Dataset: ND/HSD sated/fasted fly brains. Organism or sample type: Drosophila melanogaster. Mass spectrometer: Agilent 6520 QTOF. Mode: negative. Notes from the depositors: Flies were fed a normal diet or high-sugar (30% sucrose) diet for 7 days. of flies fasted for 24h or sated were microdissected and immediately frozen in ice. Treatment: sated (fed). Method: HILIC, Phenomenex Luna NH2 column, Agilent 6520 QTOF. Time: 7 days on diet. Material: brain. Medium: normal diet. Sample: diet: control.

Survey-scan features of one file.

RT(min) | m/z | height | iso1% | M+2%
2.84 | 770.568 | 7.0e3 | 54 | -
2.84 | 768.552 | 4.2e3 | 48 | -
2.84 | 772.581 | 3.4e3 | 45 | -
2.86 | 742.539 | 7.5e5 | 43 | 26
2.86 | 740.524 | 5.4e5 | 43 | -
2.86 | 702.542 | 4.1e4 | 40 | 14
2.86 | 700.526 | 1.3e4 | 45 | -
2.86 | 698.512 | 9.3e3 | 44 | -
2.86 | 720.506 | 8.3e3 | 42 | 48
2.86 | 279.233 | 7.7e3 | - | -
2.86 | 724.528 | 5.0e3 | 50 | -
2.86 | 277.217 | 3.2e3 | - | -
2.87 | 714.508 | 3.4e5 | 43 | -
2.87 | 716.523 | 2.9e5 | 39 | 14
2.87 | 738.508 | 2.5e5 | 43 | -
2.87 | 712.492 | 1.2e5 | 45 | -
2.87 | 736.492 | 3.8e4 | 45 | -
2.87 | 734.477 | 5.6e3 | 51 | -
2.89 | 688.492 | 3.2e4 | 37 | 25
2.89 | 737.493 | 1.7e4 | - | -
2.89 | 686.476 | 1.5e4 | - | -
2.89 | 710.476 | 6.8e3 | 46 | -
2.89 | 687.489 | 6.5e3 | - | -
2.92 | 660.462 | 3.6e3 | - | -
2.97 | 580.339 | 6.3e3 | 34 | 10
2.97 | 695.312 | 4.4e3 | - | -
3.04 | 207.069 | 8.7e3 | 15 | -
3.04 | 281.266 | 4.0e3 | - | -
3.09 | 687.544 | 7.4e4 | 43 | 23
3.12 | 685.528 | 7.8e3 | 48 | -
3.14 | 659.512 | 5.6e4 | 40 | 25
3.16 | 555.335 | 3.1e3 | 34 | -
3.17 | 255.233 | 2.9e3 | - | -
3.19 | 657.497 | 1.2e4 | 39 | -
3.22 | 631.481 | 2.3e4 | 39 | 24
3.22 | 715.545 | 2.9e3 | - | -
3.26 | 629.468 | 2.7e3 | 44 | -
3.29 | 715.522 | 3.0e3 | - | -
3.31 | 596.333 | 3.7e3 | 41 | 9
3.32 | 279.038 | 3.0e3 | 16 | -
3.42 | 466.329 | 1.7e4 | 27 | 6
3.42 | 786.564 | 8.4e3 | 42 | 22
3.42 | 784.549 | 5.3e3 | 52 | -
3.44 | 800.543 | 9.5e3 | 43 | -
3.44 | 798.527 | 6.7e3 | 46 | -
3.44 | 489.277 | 6.1e3 | 42 | -
3.46 | 480.308 | 2.8e4 | 25 | 5
3.46 | 804.399 | 2.7e3 | 58 | -
3.47 | 796.513 | 3.4e3 | 47 | -
3.49 | 774.528 | 4.0e3 | - | -
3.49 | 281.251 | 3.5e3 | - | -
3.49 | 500.275 | 3.0e3 | 37 | -
3.51 | 478.293 | 7.6e4 | 26 | -
3.56 | 279.233 | 3.8e3 | - | -
3.56 | 498.259 | 3.3e3 | - | -
3.57 | 476.278 | 8.6e4 | 26 | -
3.59 | 452.277 | 2.1e4 | 24 | 6
3.62 | 474.263 | 2.4e4 | 27 | -
3.66 | 450.262 | 4.7e4 | 24 | -
3.66 | 473.280 | 4.3e3 | - | -
3.67 | 653.300 | 4.8e3 | 37 | 10
3.67 | 704.557 | 2.9e3 | - | -
3.69 | 395.248 | 4.4e3 | - | -
3.71 | 335.225 | 3.1e3 | - | -
3.72 | 421.226 | 3.0e4 | 24 | 9
3.72 | 351.220 | 6.0e3 | 26 | -
3.74 | 465.303 | 9.2e3 | - | -
3.74 | 439.273 | 2.9e3 | 28 | -
3.76 | 321.210 | 9.6e3 | 23 | -
3.77 | 659.246 | 3.5e3 | 46 | 17
3.79 | 485.282 | 4.1e5 | 30 | 5
3.79 | 451.451 | 5.5e3 | 34 | 9
3.81 | 774.535 | 5.1e3 | - | -
3.84 | 337.205 | 6.6e3 | 22 | -
3.84 | 425.257 | 3.2e3 | - | -
3.86 | 773.531 | 1.2e4 | - | -
3.86 | 307.194 | 9.7e3 | 19 | -
3.86 | 381.234 | 5.1e3 | 22 | 13
3.89 | 771.517 | 3.0e4 | 48 | -
3.89 | 769.501 | 1.9e4 | 46 | -
3.89 | 423.420 | 8.9e3 | 38 | 7
3.91 | 745.504 | 2.7e4 | 42 | -
3.91 | 747.515 | 1.1e4 | 40 | 14
3.92 | 293.179 | 4.8e4 | 17 | 7
3.92 | 767.486 | 4.3e3 | 45 | -
3.94 | 250.144 | 1.4e4 | 17 | 3
3.94 | 367.220 | 3.8e3 | 28 | 14
3.96 | 743.501 | 9.5e3 | 52 | -
3.97 | 353.204 | 6.0e3 | 24 | 7
3.97 | 719.487 | 5.5e3 | 47 | -
3.97 | 323.189 | 3.5e3 | - | -
3.97 | 409.404 | 2.9e3 | 31 | -
3.97 | 717.509 | 2.6e3 | - | -
4.01 | 397.226 | 3.0e3 | 23 | -
4.02 | 395.389 | 1.5e4 | 31 | 9
4.02 | 309.174 | 7.1e3 | 20 | -
4.04 | 279.163 | 6.8e3 | 18 | 9
4.04 | 513.164 | 5.3e3 | 32 | -
4.07 | 339.199 | 8.5e4 | 22 | 7
4.11 | 265.147 | 6.5e4 | 14 | 6
4.11 | 381.373 | 4.4e3 | - | -
4.12 | 439.113 | 2.5e3 | 34 | 22
4.16 | 367.357 | 4.8e4 | 28 | 4
4.16 | 393.373 | 6.1e3 | 30 | -
4.17 | 325.184 | 1.5e5 | 20 | -
4.21 | 499.148 | 8.6e3 | 34 | 22
4.22 | 327.184 | 1.0e4 | - | -
4.26 | 183.011 | 6.1e3 | - | -
4.26 | 303.199 | 4.3e3 | 25 | -
4.29 | 353.342 | 3.8e3 | 32 | -
4.32 | 311.168 | 1.4e5 | 20 | 6
4.32 | 485.133 | 1.0e4 | 29 | 19
4.34 | 339.326 | 3.7e4 | 26 | 4
4.41 | 325.309 | 2.9e3 | - | -
4.47 | 297.152 | 5.5e4 | 19 | 7
4.51 | 275.168 | 7.4e3 | 17 | -
4.51 | 471.117 | 4.9e3 | - | -
4.54 | 311.294 | 1.4e4 | 22 | -
4.62 | 215.032 | 6.1e3 | - | -
4.66 | 297.278 | 4.4e3 | - | -
4.72 | 130.087 | 5.1e3 | - | -
4.76 | 232.923 | 3.2e3 | - | -
4.82 | 283.264 | 5.0e5 | 19 | 2
4.82 | 379.251 | 1.5e4 | 27 | 13
4.87 | 365.265 | 2.6e3 | 25 | -
4.89 | 377.234 | 5.1e3 | - | -
4.96 | 281.248 | 1.7e5 | 21 | -
4.97 | 321.211 | 3.0e3 | - | -
5.04 | 862.551 | 2.5e4 | 41 | 13
5.04 | 269.248 | 2.1e4 | 21 | -
5.11 | 279.233 | 1.2e5 | 20 | -
5.11 | 267.232 | 4.6e3 | 22 | -
5.11 | 881.515 | 3.1e3 | 48 | -
5.12 | 859.533 | 1.7e5 | 45 | -
5.14 | 255.233 | 3.6e5 | 17 | -
5.16 | 351.220 | 9.6e3 | - | -
5.19 | 257.239 | 7.7e3 | - | -
5.19 | 879.500 | 2.9e3 | - | -
5.21 | 857.518 | 1.4e5 | 48 | -
5.22 | 835.531 | 1.8e4 | 44 | 19
5.24 | 277.217 | 3.5e4 | 21 | -
5.26 | 833.518 | 3.9e4 | 48 | -
5.27 | 855.502 | 4.1e4 | 52 | -
5.29 | 253.217 | 9.1e4 | 19 | -
5.29 | 853.487 | 6.6e3 | - | -
5.29 | 224.056 | 2.6e3 | - | -
5.32 | 831.502 | 2.1e4 | 47 | -
5.34 | 809.513 | 2.6e3 | - | -
5.36 | 854.491 | 3.8e3 | - | -
5.37 | 829.487 | 5.2e3 | 49 | -
5.37 | 293.180 | 3.5e3 | 27 | -
5.39 | 241.217 | 1.4e4 | 18 | -
5.41 | 807.502 | 1.2e4 | 51 | -
5.42 | 805.487 | 7.2e3 | 51 | -
5.56 | 324.192 | 3.8e3 | - | -
5.57 | 227.202 | 5.6e5 | 16 | 2
5.59 | 309.203 | 2.7e3 | - | -
5.61 | 323.189 | 1.4e4 | - | -
5.69 | 447.134 | 9.3e3 | - | -
5.79 | 225.186 | 7.1e3 | - | -
5.84 | 213.186 | 2.9e3 | - | -
5.86 | 377.085 | 6.5e3 | - | -
5.87 | 379.081 | 3.5e3 | - | -
5.94 | 179.055 | 3.7e3 | - | -
5.96 | 341.108 | 9.0e3 | - | -
6.17 | 199.170 | 1.6e4 | - | -
6.42 | 114.056 | 1.4e4 | - | -
6.42 | 248.972 | 4.7e3 | - | -
6.42 | 203.082 | 3.6e3 | - | -
6.44 | 164.071 | 4.0e3 | - | -
6.69 | 401.129 | 2.9e3 | - | -
7.19 | 339.228 | 1.0e4 | - | -
7.27 | 171.138 | 5.0e3 | - | -
7.51 | 980.018 | 2.6e5 | 22 | -
7.51 | 805.986 | 3.7e4 | 17 | 3
7.51 | 1040.039 | 2.3e4 | 26 | 6
7.51 | 982.994 | 1.3e4 | 23 | 5
7.51 | 705.991 | 5.2e3 | 14 | -
7.51 | 1015.986 | 3.1e3 | 35 | -
7.86 | 157.123 | 2.8e4 | - | -
7.91 | 158.126 | 3.0e3 | - | -
8.07 | 207.011 | 9.3e3 | 13 | -
8.36 | 110.976 | 2.6e3 | - | -
8.37 | 143.107 | 8.2e3 | 15 | -
8.41 | 267.073 | 3.3e3 | - | -
8.46 | 232.923 | 4.4e3 | - | -
8.51 | 208.934 | 2.6e3 | - | -
8.59 | 599.318 | 3.9e3 | 32 | -
8.66 | 175.043 | 1.4e4 | - | -
8.74 | 597.303 | 8.5e3 | 31 | -
8.84 | 129.092 | 3.3e3 | 11 | -
8.87 | 816.573 | 7.3e3 | 43 | 19
8.89 | 595.288 | 1.5e4 | 30 | -
8.89 | 814.559 | 1.5e4 | 47 | -
8.89 | 812.543 | 9.4e3 | 46 | -
8.92 | 772.548 | 3.1e3 | 48 | -
8.97 | 810.524 | 4.9e3 | 41 | -
8.99 | 593.272 | 7.0e3 | 35 | -
9.01 | 788.541 | 8.6e4 | 38 | 13
9.02 | 808.510 | 1.0e4 | 44 | -
9.02 | 824.483 | 3.7e3 | 51 | -
9.05 | 786.528 | 2.8e5 | 43 | -
9.09 | 569.272 | 6.7e3 | 36 | -
9.10 | 806.494 | 8.3e3 | 46 | -
9.12 | 784.513 | 2.6e5 | 44 | -
9.12 | 822.468 | 3.6e3 | 49 | -
9.14 | 182.012 | 4.9e3 | - | -
9.15 | 805.482 | 4.3e3 | - | -
9.15 | 772.517 | 2.6e3 | 48 | -
9.19 | 782.497 | 2.7e5 | 42 | -
9.20 | 804.478 | 8.6e3 | - | -
9.20 | 820.452 | 3.5e3 | 44 | -
9.22 | 760.512 | 3.4e4 | 42 | 21
9.25 | 780.482 | 3.1e5 | 44 | -
9.27 | 180.066 | 1.1e4 | - | -
9.27 | 802.463 | 9.7e3 | 47 | -
9.29 | 758.497 | 5.4e4 | 42 | -
9.29 | 818.438 | 4.0e3 | 51 | -
9.32 | 778.467 | 1.5e5 | 45 | -
9.34 | 756.481 | 4.9e4 | 46 | -
9.34 | 800.449 | 6.0e3 | 50 | -
9.39 | 754.466 | 1.8e4 | 47 | -
9.39 | 732.481 | 6.0e3 | 46 | -
9.39 | 734.496 | 3.0e3 | 47 | -
9.45 | 730.466 | 3.4e3 | 45 | -
9.59 | 208.934 | 2.6e3 | - | -
9.74 | 242.175 | 1.4e4 | 18 | -
9.99 | 286.977 | 2.7e3 | - | -
10.04 | 124.007 | 1.1e5 | 4 | 5
10.04 | 249.023 | 2.7e3 | - | -
10.07 | 271.003 | 7.8e3 | 11 | -
10.52 | 145.061 | 3.0e4 | 7 | -
10.52 | 127.051 | 3.0e3 | - | -
10.54 | 167.043 | 6.0e3 | - | -
10.77 | 286.911 | 2.6e3 | - | -
10.80 | 232.923 | 6.8e3 | - | -
11.00 | 156.953 | 3.0e3 | - | -
11.02 | 194.939 | 3.6e3 | - | -
11.02 | 122.967 | 3.0e3 | - | -
11.04 | 188.938 | 1.0e4 | - | -
11.04 | 116.963 | 5.6e3 | - | -
11.04 | 254.959 | 2.8e3 | - | -
11.05 | 294.903 | 5.0e3 | - | -
11.05 | 228.931 | 3.9e3 | - | -
11.05 | 334.897 | 2.7e3 | - | -
11.07 | 198.965 | 3.5e3 | 9 | 14
11.07 | 270.939 | 3.0e3 | - | -
11.10 | 176.982 | 1.3e4 | 10 | 6
11.12 | 352.860 | 3.9e3 | - | -
11.12 | 246.897 | 3.3e3 | - | -
11.14 | 246.980 | 1.3e4 | 8 | -
11.14 | 368.975 | 5.6e3 | - | -
11.14 | 286.972 | 5.1e3 | - | -
11.14 | 352.943 | 4.0e3 | - | -
11.14 | 204.970 | 3.3e3 | - | -
11.15 | 450.977 | 3.7e3 | - | -
11.15 | 434.946 | 3.2e3 | - | -
11.17 | 328.983 | 1.2e4 | - | -
11.19 | 181.008 | 4.7e3 | - | -
11.20 | 152.937 | 2.9e3 | - | -
11.20 | 532.980 | 2.8e3 | - | -
11.25 | 426.936 | 3.6e3 | - | -
11.27 | 345.014 | 1.2e4 | 12 | -
11.27 | 410.985 | 1.0e4 | 12 | 7
11.27 | 344.933 | 3.0e3 | - | -
11.29 | 701.191 | 3.3e3 | - | -
11.29 | 508.937 | 3.0e3 | - | -
11.32 | 468.943 | 5.5e3 | - | -
11.34 | 59.014 | 3.3e4 | - | -
11.34 | 154.060 | 6.5e3 | - | -
11.34 | 492.988 | 6.1e3 | - | -
11.34 | 427.016 | 6.0e3 | 15 | -
11.34 | 550.944 | 4.7e3 | - | -
11.34 | 263.011 | 4.6e3 | - | -
11.34 | 222.935 | 4.2e3 | - | -
11.34 | 574.990 | 4.0e3 | 17 | -
11.34 | 484.974 | 3.6e3 | - | -
11.34 | 526.901 | 3.5e3 | - | -
11.34 | 590.939 | 2.6e3 | - | -
11.35 | 304.938 | 7.0e3 | - | -
11.35 | 551.027 | 4.6e3 | - | -
11.35 | 280.894 | 3.4e3 | - | -
11.35 | 198.890 | 2.9e3 | - | -
11.37 | 141.016 | 1.7e5 | 5 | -
11.37 | 469.026 | 1.0e4 | 13 | -
11.37 | 386.940 | 8.6e3 | 11 | 33
11.37 | 402.973 | 5.1e3 | - | -
11.37 | 444.898 | 3.4e3 | - | -
11.37 | 509.017 | 3.3e3 | - | -
11.37 | 364.893 | 3.1e3 | - | -
11.37 | 528.898 | 2.6e3 | - | -
11.39 | 116.971 | 2.7e4 | 3 | -
11.39 | 305.021 | 2.3e4 | 10 | -
11.39 | 387.024 | 2.1e4 | 13 | 5
11.39 | 223.018 | 1.3e4 | 10 | -
11.39 | 320.969 | 6.7e3 | - | -
11.39 | 322.967 | 2.6e3 | - | -
11.40 | 526.982 | 4.1e3 | 19 | 50
11.40 | 608.984 | 2.8e3 | - | -
11.42 | 444.981 | 6.6e3 | - | -
11.42 | 362.896 | 4.4e3 | - | -
11.45 | 364.976 | 4.1e3 | - | -
11.47 | 340.975 | 3.6e3 | - | -
11.47 | 422.978 | 3.1e3 | - | -
11.50 | 362.979 | 1.1e4 | - | -
11.50 | 280.976 | 6.7e3 | - | -
11.50 | 502.939 | 3.1e3 | - | -
11.54 | 198.972 | 3.8e3 | - | -
11.54 | 422.935 | 3.2e3 | - | -
11.55 | 338.935 | 5.8e3 | - | -
11.57 | 420.936 | 4.1e3 | - | -
11.57 | 256.849 | 4.1e3 | - | -
11.57 | 256.931 | 2.8e3 | - | -
11.59 | 378.928 | 2.8e3 | - | -
11.59 | 314.808 | 2.7e3 | - | -
11.60 | 296.925 | 3.7e3 | - | -
11.62 | 118.968 | 9.6e3 | - | -
11.62 | 550.640 | 3.5e3 | - | -
11.62 | 490.680 | 3.0e3 | - | -
11.62 | 298.921 | 2.7e3 | - | -
11.65 | 258.846 | 4.3e3 | - | -
11.65 | 340.932 | 3.9e3 | - | -
11.65 | 316.805 | 3.6e3 | - | -
11.65 | 608.596 | 2.5e3 | - | -
11.69 | 314.892 | 3.7e3 | - | -
11.69 | 723.483 | 3.4e3 | - | -
11.70 | 248.836 | 3.4e3 | - | -
11.74 | 542.630 | 2.8e3 | - | -
11.74 | 723.982 | 2.7e3 | - | -
11.75 | 316.887 | 3.5e3 | - | -
11.75 | 548.640 | 3.2e3 | - | -
11.75 | 432.723 | 2.7e3 | - | -
11.77 | 542.624 | 3.2e3 | - | -
11.77 | 426.707 | 2.5e3 | - | -
11.79 | 292.843 | 3.3e3 | - | -
11.80 | 250.833 | 4.4e3 | - | -
11.92 | 796.419 | 1.2e4 | 14 | -
11.92 | 736.463 | 6.0e3 | - | -
11.92 | 648.528 | 3.3e3 | - | -
11.92 | 96.922 | 3.1e3 | - | -
11.92 | 856.377 | 2.6e3 | 35 | -
11.92 | 735.466 | 2.5e3 | - | -
11.94 | 258.921 | 8.8e3 | - | -
11.94 | 678.504 | 7.8e3 | - | -
11.94 | 676.508 | 6.7e3 | 46 | -
11.94 | 738.461 | 4.9e3 | - | -
11.94 | 330.918 | 4.3e3 | - | -
11.94 | 970.296 | 4.2e3 | 44 | 78
11.94 | 1028.254 | 4.2e3 | 38 | -
11.94 | 968.299 | 3.8e3 | - | -
11.94 | 1026.256 | 3.3e3 | 45 | -
11.94 | 793.440 | 3.0e3 | - | -
11.94 | 789.465 | 2.7e3 | - | -
11.94 | 765.444 | 2.6e3 | - | -
11.94 | 647.528 | 2.6e3 | - | -
11.95 | 910.340 | 3.1e3 | 67 | -
11.97 | 794.422 | 1.3e4 | 22 | -
11.97 | 498.636 | 5.3e3 | - | -
11.97 | 680.502 | 5.1e3 | 22 | 54
11.97 | 734.466 | 4.5e3 | - | -
11.97 | 912.339 | 3.6e3 | - | -
11.97 | 824.400 | 2.7e3 | - | -
11.97 | 823.402 | 2.6e3 | - | -
11.99 | 92.928 | 2.6e4 | - | -
11.99 | 94.925 | 1.7e4 | - | -
11.99 | 388.711 | 4.2e3 | - | -
11.99 | 800.414 | 4.0e3 | 24 | -
11.99 | 674.511 | 3.4e3 | 42 | -
11.99 | 850.384 | 3.0e3 | - | -
11.99 | 624.541 | 2.9e3 | - | -
11.99 | 649.525 | 2.8e3 | - | -
12.00 | 618.548 | 1.1e4 | 21 | 94
12.00 | 792.424 | 1.0e4 | - | -
12.00 | 210.841 | 8.1e3 | - | -
12.00 | 852.380 | 4.2e3 | 48 | 98
12.00 | 186.113 | 2.7e3 | - | -
12.02 | 1030.250 | 3.8e3 | - | -
12.04 | 268.800 | 5.3e4 | - | -
12.04 | 270.797 | 3.3e4 | - | -
12.04 | 266.803 | 3.1e4 | - | -
12.04 | 502.631 | 1.9e4 | - | -
12.04 | 442.675 | 1.6e4 | - | -
12.04 | 500.634 | 1.5e4 | - | -
12.04 | 152.883 | 1.2e4 | - | -
12.04 | 446.670 | 1.1e4 | - | -
12.04 | 272.794 | 1.1e4 | - | -
12.04 | 564.584 | 9.5e3 | - | -
12.04 | 384.717 | 8.1e3 | - | -
12.04 | 324.761 | 7.8e3 | - | -
12.04 | 208.844 | 6.5e3 | - | -
12.04 | 616.551 | 6.2e3 | - | -
12.04 | 382.719 | 4.0e3 | - | -
12.05 | 560.589 | 2.0e4 | - | -
12.05 | 506.625 | 7.4e3 | - | -
12.05 | 798.416 | 6.9e3 | 14 | -
12.05 | 622.543 | 6.5e3 | - | -
12.05 | 440.678 | 6.0e3 | - | -
12.05 | 448.666 | 4.9e3 | - | -
12.05 | 790.428 | 4.8e3 | - | -
12.05 | 740.458 | 2.5e3 | - | -
